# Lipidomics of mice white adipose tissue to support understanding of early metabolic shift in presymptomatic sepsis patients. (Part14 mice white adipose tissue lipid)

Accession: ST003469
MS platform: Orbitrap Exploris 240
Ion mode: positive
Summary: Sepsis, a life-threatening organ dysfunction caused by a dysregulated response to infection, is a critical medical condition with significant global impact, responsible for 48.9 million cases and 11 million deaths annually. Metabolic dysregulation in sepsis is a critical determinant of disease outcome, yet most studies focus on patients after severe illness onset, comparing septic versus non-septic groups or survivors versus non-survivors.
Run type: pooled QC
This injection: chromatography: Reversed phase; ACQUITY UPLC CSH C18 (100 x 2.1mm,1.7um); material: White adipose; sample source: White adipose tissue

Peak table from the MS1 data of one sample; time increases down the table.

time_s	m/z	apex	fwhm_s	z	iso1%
179	652.124	3.4e6	3	-	-
179	643.212	2.4e6	6	-	-
181	766.159	2.0e6	5	-	-
181	312.362	1.5e6	4	-	-
182	763.567	2.4e6	3	-	-
182	746.597	1.7e6	3	-	-
182	642.174	9.7e5	9	-	-
183	597.117	3.2e6	4	1	50
183	579.105	3.0e6	4	-	-
183	580.106	2.5e6	3	-	-
183	443.268	2.4e6	3	-	-
183	515.329	2.0e6	3	-	-
183	581.105	1.7e6	4	-	-
183	411.243	8.5e5	5	-	-
183	210.110	7.1e5	4	-	-
183	619.140	6.2e5	3	-	-
183	704.191	2.5e6	5	1	68
183	214.918	1.9e6	3	-	-
183	232.928	1.0e6	3	-	-
183	255.944	8.3e5	3	-	-
183	506.192	8.0e5	3	-	-
183	236.168	6.3e5	4	-	-
184	385.117	1.3e6	3	-	-
184	548.371	9.1e5	2	-	-
185	760.256	1.2e6	4	-	-
185	854.210	1.2e6	4	-	-
185	643.177	7.6e5	3	-	-
185	856.209	7.2e5	3	1	40
185	702.214	6.6e5	9	1	47
186	671.135	6.2e6	4	1	62
186	778.212	2.4e6	5	1	73
186	744.224	1.3e6	3	1	58
186	654.125	1.2e6	5	-	-
186	834.275	8.2e5	3	-	-
186	835.274	7.6e5	3	1	80
186	598.222	5.8e5	5	-	-
187	582.207	2.1e6	3	1	54
187	559.131	9.9e5	4	1	54
187	716.193	9.1e5	3	1	47
187	655.123	8.4e5	3	-	-
187	820.222	1.8e6	3	-	-
187	792.191	1.2e6	3	1	76
187	822.221	9.8e5	3	-	-
187	769.115	7.3e5	3	-	-
188	729.122	1.4e6	4	-	-
188	730.123	1.1e6	3	-	-
188	731.121	1.0e6	3	1	41
188	798.700	7.7e5	2	-	-
188	487.376	6.9e5	6	-	-
188	464.162	7.2e5	5	-	-
189	769.575	2.5e6	5	1	40
189	560.370	7.9e5	5	-	-
189	765.566	6.4e5	5	-	-
190	739.606	5.4e6	3	1	41
190	443.268	4.9e6	6	1	22
190	736.597	4.4e6	3	2	82
190	791.548	2.6e6	3	1	46
190	741.641	2.5e6	5	-	-
190	840.157	2.4e6	4	1	79
190	818.566	2.2e6	3	1	50
190	770.535	2.2e6	4	1	50
190	741.093	1.6e6	3	-	-
190	397.272	1.6e6	3	-	-
190	1121.866	1.5e6	3	1	77
190	741.583	1.1e6	4	1	41
190	785.598	9.4e5	3	1	73
190	359.316	2.8e6	3	1	16
190	341.305	2.2e6	5	1	25
190	1037.825	9.6e5	3	1	68
190	427.291	7.9e5	5	-	-
190	853.539	7.5e5	4	-	-
190	679.518	5.8e5	3	-	-
191	746.596	4.7e6	6	-	-
191	763.566	4.3e6	5	1	48
191	357.049	2.2e6	4	1	32
191	695.096	1.1e6	5	1	63
191	694.483	9.8e5	5	1	53
191	762.569	8.8e5	5	-	-
192	373.080	2.2e6	4	1	30
192	706.170	1.9e6	4	1	68
192	524.130	1.3e6	3	-	-
192	477.355	9.0e5	3	-	-
192	229.180	8.9e5	2	-	-
192	597.116	5.7e6	4	1	48
192	579.105	3.4e6	8	1	59
192	511.256	1.1e6	6	-	-
192	900.123	7.4e5	3	1	67
193	642.175	4.1e6	3	1	51
193	656.191	1.3e6	7	-	-
193	657.192	1.0e6	5	-	-
194	341.019	1.3e6	3	-	-
194	635.129	5.7e6	4	-	-
194	359.029	4.7e6	4	1	24
194	564.251	4.6e6	3	1	34
194	636.130	4.0e6	4	1	56
194	203.086	2.2e6	5	-	-
194	543.133	1.6e6	3	1	48
194	462.147	1.3e6	3	-	-
194	281.053	1.3e6	7	-	-
194	855.211	1.0e6	5	-	-
194	536.220	9.0e5	3	-	-
194	207.035	7.5e5	3	-	-
194	227.450	6.9e5	6	-	-
194	854.210	6.8e5	7	-	-
194	433.083	6.3e5	3	-	-
195	658.203	7.5e6	3	1	57
195	686.235	5.5e6	3	1	47
195	672.218	3.6e6	3	1	66
195	651.101	3.5e6	4	1	49
195	525.095	1.9e6	3	-	-
195	475.004	8.6e5	3	-	-
195	564.075	5.8e5	7	-	-
196	595.134	6.0e6	3	1	51
196	523.096	5.2e6	3	-	-
196	464.373	2.3e6	3	-	-
196	563.074	8.8e5	5	-	-
196	415.037	6.7e6	4	1	35
196	537.149	6.1e6	5	-	-
196	391.284	4.8e6	3	1	26
196	596.223	3.1e6	16	1	51
196	539.147	2.5e6	4	-	-
196	575.105	2.1e6	5	-	-
196	536.166	1.5e6	6	-	-
196	580.194	1.3e6	4	-	-
196	621.102	1.2e6	5	-	-
196	579.196	1.1e6	3	-	-
196	581.193	1.0e6	2	-	-
197	582.208	3.9e6	5	1	57
197	559.131	3.5e6	5	1	38
197	505.086	2.7e6	4	1	35
197	834.274	1.5e6	5	1	67
197	489.056	8.6e5	4	-	-
197	283.031	7.3e5	4	-	-
197	806.243	6.1e5	3	-	-
198	431.068	5.7e6	4	1	47
198	241.074	1.5e6	3	-	-
198	576.106	1.4e6	5	1	53
198	642.210	1.3e6	4	1	43
198	379.320	8.2e5	10	-	-
198	300.062	7.9e5	7	-	-
198	628.127	6.8e5	3	-	-
198	490.056	6.7e5	3	1	42
198	628.263	5.8e5	4	-	-
198	632.194	4.7e6	5	1	33
198	764.159	4.0e6	4	1	57
198	684.258	3.7e6	5	1	70
198	653.125	1.2e6	10	-	-
198	729.122	8.7e5	3	1	57
198	687.258	7.1e5	4	-	-
199	688.162	6.1e6	6	1	67
199	649.124	2.1e6	5	1	55
199	671.135	1.1e6	4	1	57
200	633.150	2.1e6	6	1	58
200	393.298	3.8e6	3	1	22
200	259.190	2.7e6	3	1	14
200	444.405	2.7e6	5	1	33
200	416.374	1.7e6	3	1	28
200	430.389	1.0e6	4	1	30
200	409.272	9.5e5	3	1	27
200	241.180	6.4e5	3	-	-
201	840.157	4.9e6	5	1	77
201	896.220	2.9e6	4	1	70
201	868.189	9.0e5	5	1	72
202	690.138	3.5e6	3	1	70
202	381.336	9.7e5	3	1	25
202	398.363	6.4e5	3	-	-
202	211.206	5.9e5	8	-	-
202	654.126	6.8e5	9	-	-
203	838.178	8.7e5	8	-	-
203	588.447	7.4e5	3	1	36
204	778.212	7.9e6	5	1	71
204	524.130	2.7e6	4	1	40
204	613.145	2.0e6	3	-	-
204	452.446	1.3e6	4	1	30
204	582.171	6.7e5	6	1	53
205	598.111	6.2e5	5	1	59
206	461.151	5.3e6	3	1	32
206	281.051	2.9e6	4	1	16
206	299.078	2.3e6	4	1	14
206	482.173	2.3e6	4	1	28
206	221.084	2.1e6	4	-	-
206	506.209	1.9e6	3	1	35
206	499.107	1.5e6	3	-	-
207	299.062	7.9e6	5	-	-
207	723.588	6.5e6	5	1	52
207	362.298	5.1e6	5	2	53
207	298.082	3.9e6	4	-	-
207	649.124	3.3e6	3	1	59
207	239.095	1.7e6	4	-	-
207	375.095	1.2e6	4	1	22
207	301.058	1.1e6	5	-	-
207	429.089	7.7e6	4	1	35
207	612.168	7.0e6	4	1	59
207	670.242	6.3e6	5	1	60
207	684.258	5.4e6	4	1	62
207	202.078	4.2e6	5	1	12
207	447.099	3.5e6	4	1	36
207	415.037	1.9e6	4	-	-
207	300.061	1.8e6	5	-	-
207	435.064	6.9e5	3	-	-
